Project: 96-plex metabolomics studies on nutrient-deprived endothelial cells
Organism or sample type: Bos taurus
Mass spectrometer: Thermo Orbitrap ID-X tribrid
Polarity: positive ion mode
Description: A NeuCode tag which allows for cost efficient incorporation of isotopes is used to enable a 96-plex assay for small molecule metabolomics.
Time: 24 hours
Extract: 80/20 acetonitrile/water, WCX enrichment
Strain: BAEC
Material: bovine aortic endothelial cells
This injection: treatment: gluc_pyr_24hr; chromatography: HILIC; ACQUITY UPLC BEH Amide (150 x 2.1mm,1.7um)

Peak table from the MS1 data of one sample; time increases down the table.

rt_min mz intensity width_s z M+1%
27.27 191.719 3.3e5 9 - -
27.27 188.187 3.0e5 6 - -
27.27 192.217 2.9e5 5 - -
27.27 184.686 2.5e5 22 - -
27.27 184.692 2.3e5 3 - -
27.27 185.172 2.2e5 5 - -
27.27 185.174 2.1e5 14 - -
27.27 192.737 2.0e5 11 - -
27.28 188.194 1.1e6 16 - -
27.28 185.689 8.5e5 17 - -
27.28 185.184 6.9e5 17 - -
27.28 185.184 6.2e5 16 - -
27.28 187.688 6.1e5 6 - -
27.28 188.190 4.5e5 14 - -
27.28 184.682 3.1e5 11 - -
27.28 186.179 3.0e5 11 - -
27.28 184.673 1.4e5 14 - -
27.29 187.693 9.7e5 21 - -
27.29 187.690 9.6e5 15 - -
27.29 188.193 9.5e5 11 - -
27.29 189.706 9.2e5 9 - -
27.29 189.701 8.0e5 8 - -
27.29 191.219 7.8e5 19 - -
27.29 188.695 7.0e5 17 1 23
27.29 191.231 6.7e5 4 - -
27.29 191.230 4.8e5 5 - -
27.29 192.225 4.5e5 6 - -
27.29 189.196 4.5e5 16 2 36
27.29 191.233 4.2e5 5 - -
27.29 185.678 3.8e5 7 - -
27.29 191.234 3.3e5 4 - -
27.29 187.686 2.8e5 11 - -
27.29 191.205 1.3e5 7 - -
27.31 190.212 1.0e6 21 - -
27.31 192.236 3.0e5 10 - -
27.33 194.218 1.9e5 5 - -
27.34 190.719 9.7e5 13 - -
27.34 187.691 9.1e5 19 - -
27.34 190.714 7.2e5 18 - -
27.34 186.685 5.8e5 30 - -
27.34 191.210 4.9e5 8 - -
27.34 191.714 4.9e5 4 2 40
27.34 185.179 3.8e5 11 - -
27.34 184.683 3.4e5 7 - -
27.34 184.680 3.1e5 19 - -
27.34 192.727 2.6e5 3 - -
27.34 186.176 2.5e5 5 - -
27.34 193.213 1.7e5 13 - -
27.34 185.676 1.6e5 13 - -
27.34 192.729 1.3e5 7 - -
27.35 185.685 7.5e5 16 - -
27.35 189.701 6.9e5 23 - -
27.35 187.188 6.9e5 14 - -
27.35 191.230 5.3e5 5 - -
27.35 191.713 4.2e5 4 - -
27.35 186.183 4.1e5 19 - -
27.35 190.706 3.7e5 18 - -
27.35 195.221 1.1e5 5 - -
27.37 191.232 6.3e5 4 - -
27.37 191.229 5.4e5 5 - -
27.37 191.225 4.8e5 6 - -
27.37 191.227 4.6e5 5 - -
27.37 192.228 3.8e5 9 - -
27.37 191.210 3.7e5 7 - -
27.37 190.202 3.7e5 16 - -
27.37 190.707 3.7e5 11 - -
27.37 192.732 3.1e5 7 - -
27.39 185.677 3.1e5 14 - -
27.39 192.731 1.9e5 11 - -
27.41 195.225 2.7e5 12 - -
27.41 191.733 5.9e5 11 - -
27.41 192.230 4.6e5 8 - -
27.41 185.177 3.5e5 6 - -
27.42 191.723 6.4e5 21 - -
27.42 191.227 5.0e5 5 - -
27.42 191.229 4.8e5 4 - -
27.42 189.197 4.1e5 9 - -
27.42 191.230 3.4e5 5 - -
27.42 192.217 1.8e5 5 2 39
27.44 186.250 1.8e5 11 - -
27.45 191.714 3.4e5 5 - -
27.47 190.205 5.9e5 33 - -
27.47 192.729 2.3e5 2 - -
27.47 188.721 2.0e5 4 - -
27.49 191.233 3.7e5 9 - -
27.50 191.228 6.5e5 5 - -
27.52 185.689 9.1e5 29 - -
27.52 187.714 2.9e5 5 - -
27.53 190.224 8.7e5 30 - -
27.53 191.231 5.0e5 5 - -
27.53 191.230 4.4e5 5 - -
27.53 188.188 3.1e5 5 - -
27.55 189.197 6.9e5 14 - -
27.55 191.723 6.6e5 18 - -
27.55 185.176 3.0e5 9 - -
27.56 192.231 2.6e5 3 - -
27.56 192.733 1.4e5 5 - -
27.57 186.199 1.1e6 15 - -
27.57 185.695 1.0e6 16 - -
27.57 191.223 9.2e5 14 - -
27.57 185.185 6.6e5 22 - -
27.57 190.705 4.1e5 10 - -
27.57 191.235 2.9e5 1 - -
27.57 184.688 2.3e5 16 - -
27.57 184.672 1.7e5 11 - -
27.58 190.723 8.5e5 30 - -
27.58 190.206 7.9e5 16 - -
27.58 185.693 7.7e5 19 - -
27.58 191.229 7.2e5 4 - -
27.58 190.205 6.9e5 11 - -
27.58 191.226 6.7e5 4 - -
27.58 191.228 5.3e5 4 - -
27.58 188.217 5.3e5 5 - -
27.58 191.211 4.4e5 12 - -
27.58 190.708 4.2e5 12 - -
27.58 185.678 3.8e5 6 - -
27.58 185.680 3.6e5 14 - -
27.58 192.740 1.5e5 5 - -
27.60 185.184 8.1e5 17 - -
27.60 185.189 6.4e5 9 - -
27.60 186.183 5.4e5 25 - -
27.60 185.682 4.2e5 27 - -
27.60 185.196 3.8e5 11 - -
27.60 184.682 2.7e5 23 - -
27.61 186.703 1.1e6 17 - -
27.61 191.219 1.0e6 21 - -
27.61 191.230 5.3e5 5 - -
27.61 191.233 3.7e5 5 - -
27.61 185.701 2.7e5 7 - -
27.61 192.739 2.4e5 5 - -
27.62 188.698 9.8e5 7 - -
27.62 190.224 8.3e5 23 - -
27.62 190.726 8.0e5 19 - -
27.62 191.727 6.5e5 23 1 23
27.62 191.231 6.1e5 5 - -
27.62 191.731 5.0e5 11 - -
27.62 191.733 4.9e5 12 - -
27.62 185.700 4.5e5 13 - -
27.62 185.192 4.2e5 14 - -
27.62 192.737 1.7e5 8 - -
27.64 192.238 2.4e5 16 - -
27.64 192.230 3.5e5 3 - -
27.64 192.239 2.0e5 5 - -
27.64 192.734 1.8e5 21 - -
27.65 187.205 1.1e6 14 - -
27.65 187.710 9.8e5 22 - -
27.65 187.208 9.5e5 22 - -
27.65 185.187 8.3e5 12 - -
27.65 186.198 7.5e5 16 - -
27.65 191.214 5.2e5 14 - -
27.65 185.190 4.2e5 19 - -
27.65 192.235 4.1e5 8 - -
27.65 184.690 4.0e5 6 - -
27.65 192.230 3.6e5 7 - -
27.65 192.234 3.0e5 13 - -
27.65 184.692 2.9e5 16 - -
27.66 191.220 1.0e6 14 - -
27.66 190.225 8.9e5 28 - -
27.66 185.695 8.2e5 11 - -
27.66 190.727 8.1e5 19 - -
27.66 191.724 7.7e5 19 - -
27.66 186.703 7.4e5 27 - -
27.66 191.229 6.5e5 5 - -
27.66 185.697 6.3e5 16 - -
27.66 187.208 6.2e5 27 - -
27.66 191.228 5.5e5 4 - -
27.66 190.707 5.1e5 6 - -
27.66 185.194 4.2e5 19 - -
27.66 191.713 4.0e5 5 - -
27.66 184.678 3.2e5 5 - -
27.66 192.728 2.6e5 5 - -
27.66 184.687 2.3e5 31 - -
27.66 192.730 2.2e5 11 - -
27.68 185.183 9.8e5 14 - -
27.68 186.195 9.6e5 29 - -
27.68 186.701 9.3e5 20 - -
27.68 186.200 9.0e5 14 - -
27.68 186.201 7.0e5 16 - -
27.68 185.698 6.7e5 26 - -
27.68 185.193 5.3e5 23 - -
27.68 184.681 5.0e5 8 - -
27.68 185.177 4.2e5 9 - -
27.68 189.722 9.3e5 28 - -
27.68 191.724 8.8e5 15 - -
27.68 191.723 8.3e5 6 - -
27.68 190.725 7.0e5 21 - -
27.68 191.230 5.6e5 5 - -
27.68 191.233 5.3e5 4 - -
27.68 189.726 5.3e5 9 - -
27.68 192.223 4.9e5 5 - -
27.68 192.226 4.5e5 9 - -
27.68 191.232 4.5e5 6 - -
27.70 191.725 6.7e5 18 - -
27.70 191.223 5.1e5 23 - -
27.70 191.734 4.7e5 12 - -
27.70 184.688 3.0e5 30 - -
27.70 186.679 2.7e5 5 - -
27.70 186.250 1.6e5 23 - -
27.70 184.674 1.1e5 5 - -
27.72 192.238 2.0e5 3 - -
27.72 192.240 1.6e5 4 - -
27.72 191.734 4.7e5 20 - -
27.72 192.227 3.8e5 6 - -
27.72 192.231 3.5e5 8 - -
27.73 190.720 8.7e5 16 - -
27.73 186.202 6.3e5 10 - -
27.73 192.226 4.1e5 6 - -
27.73 186.175 1.6e5 4 - -
27.74 187.206 9.9e5 31 - -
27.74 190.729 7.0e5 8 - -
27.74 191.228 6.0e5 4 - -
27.74 191.230 5.3e5 4 - -
27.74 191.231 4.9e5 5 - -
27.74 184.682 3.2e5 16 - -
27.74 184.682 3.1e5 13 - -
27.74 191.234 2.3e5 5 - -
27.74 192.732 1.9e5 9 - -
27.76 188.717 9.4e5 16 - -
27.76 188.720 4.8e5 9 - -
27.76 191.226 3.8e5 5 - -
27.78 186.699 9.1e5 51 - -
27.78 190.225 6.7e5 8 - -
27.78 191.223 6.7e5 25 - -
27.78 188.718 6.6e5 6 - -
27.78 186.202 5.5e5 8 - -
27.78 185.678 2.4e5 8 - -
27.78 190.229 1.9e5 5 - -
27.78 192.730 1.9e5 14 - -
27.78 191.737 1.8e5 10 - -
27.81 190.219 1.1e6 49 - -
27.81 189.219 8.8e5 28 - -
27.81 190.717 8.0e5 14 - -
27.81 184.683 2.9e5 13 - -
27.81 184.691 2.5e5 8 - -
27.81 192.240 2.1e5 6 - -
27.81 192.732 1.9e5 5 - -
27.81 192.218 1.6e5 4 - -
27.81 192.738 1.6e5 5 - -
27.81 190.719 9.6e5 28 - -
27.81 186.704 6.7e5 27 - -
27.81 190.729 4.4e5 22 - -
27.81 191.229 4.0e5 4 - -
27.81 189.222 4.0e5 17 - -
27.81 191.739 2.7e5 4 - -
27.81 192.235 2.2e5 9 - -
27.83 186.704 6.4e5 23 - -
27.83 187.711 6.1e5 20 - -
27.83 187.208 5.0e5 15 - -
27.83 187.713 4.6e5 19 - -
27.83 187.714 4.5e5 14 - -
27.83 185.194 4.0e5 8 - -
27.83 184.682 3.3e5 5 - -
27.83 187.715 2.3e5 9 - -
27.83 184.675 1.4e5 6 - -
27.83 187.255 1.2e5 11 - -
27.84 191.231 4.6e5 5 - -
27.84 190.731 4.5e5 13 2 34
27.84 191.227 3.4e5 5 - -
27.84 191.232 3.2e5 5 - -
27.84 191.234 3.2e5 9 - -
27.84 190.732 2.0e5 8 - -
27.86 189.219 7.3e5 19 - -
27.86 189.724 6.9e5 31 - -
27.86 186.205 3.1e5 7 - -
27.88 192.237 1.6e5 12 - -
27.88 189.715 1.1e6 17 - -
27.88 188.214 8.6e5 18 - -
27.88 189.725 3.5e5 18 - -
27.88 191.725 3.5e5 9 - -
27.88 184.693 1.9e5 5 - -
27.89 191.726 5.6e5 13 - -
27.89 190.225 5.2e5 20 - -
27.89 189.724 4.7e5 14 - -
27.89 191.228 3.7e5 5 - -
27.89 191.734 3.6e5 21 - -
27.89 191.734 3.3e5 21 - -
27.89 189.726 3.0e5 7 - -
27.89 187.211 2.4e5 14 - -
27.89 186.204 1.8e5 15 - -
27.89 192.216 1.4e5 5 2 36
27.89 192.733 1.1e5 5 - -
27.91 185.699 3.9e5 3 - -
27.92 188.215 5.1e5 22 - -
27.92 188.216 4.4e5 15 - -
27.92 191.229 3.4e5 5 - -
27.92 191.231 3.3e5 5 - -
27.92 187.209 3.2e5 7 - -
27.92 186.203 3.2e5 18 - -
27.92 192.228 2.7e5 5 - -
27.92 186.707 2.5e5 16 - -
27.92 187.257 2.1e5 5 - -
27.92 191.235 1.5e5 5 - -
27.92 191.233 1.4e5 5 - -
27.92 186.176 1.2e5 3 - -
27.94 191.223 6.0e5 15 - -
27.94 190.227 4.4e5 18 - -
27.94 190.228 3.3e5 7 - -
27.94 190.731 2.0e5 10 - -
27.94 189.225 1.4e5 6 - -
27.95 192.227 1.5e5 7 - -
27.96 191.225 4.0e5 11 - -
27.96 191.223 3.7e5 10 - -
27.96 190.225 3.7e5 13 - -
27.96 189.222 2.3e5 20 - -
27.96 191.735 1.8e5 7 - -
27.96 190.229 1.5e5 7 - -
27.98 186.704 4.9e5 16 - -
27.98 185.700 1.3e5 10 - -
27.99 187.702 9.2e5 6 - -
27.99 189.221 4.9e5 24 - -
27.99 191.726 3.4e5 5 - -
27.99 191.231 3.1e5 4 - -
27.99 191.228 2.1e5 4 - -
27.99 191.232 1.9e5 4 - -
28.01 188.720 2.6e5 14 - -
28.01 190.709 1.2e5 5 - -
28.01 191.737 1.1e5 10 - -
28.02 195.216 1.3e5 19 - -
28.03 185.700 1.4e5 6 - -
28.03 185.193 1.2e5 6 - -
28.06 191.227 1.6e5 4 - -
28.06 189.222 1.2e5 14 - -
28.12 185.688 1.4e5 5 - -
28.13 191.230 1.1e5 4 - -
28.19 185.047 4.1e5 20 - -
28.24 186.043 4.4e5 19 - -
28.61 186.043 2.8e5 4 - -
28.67 186.043 2.7e5 7 - -
28.69 185.046 2.3e5 9 - -
28.82 186.043 1.9e5 17 - -
29.15 199.001 3.1e5 3 - -
29.28 199.001 3.3e5 4 - -
29.33 199.001 3.3e5 3 - -
29.33 196.689 1.3e5 7 2 13
29.37 196.690 1.2e5 2 - -
29.44 199.001 5.1e5 8 - -
29.44 200.997 1.9e5 28 - -
29.49 199.999 1.4e5 28 - -
29.63 199.001 4.2e5 6 1 8
29.66 199.001 4.5e5 4 - -
29.73 195.216 1.1e5 4 - -
29.75 199.999 1.6e5 15 - -
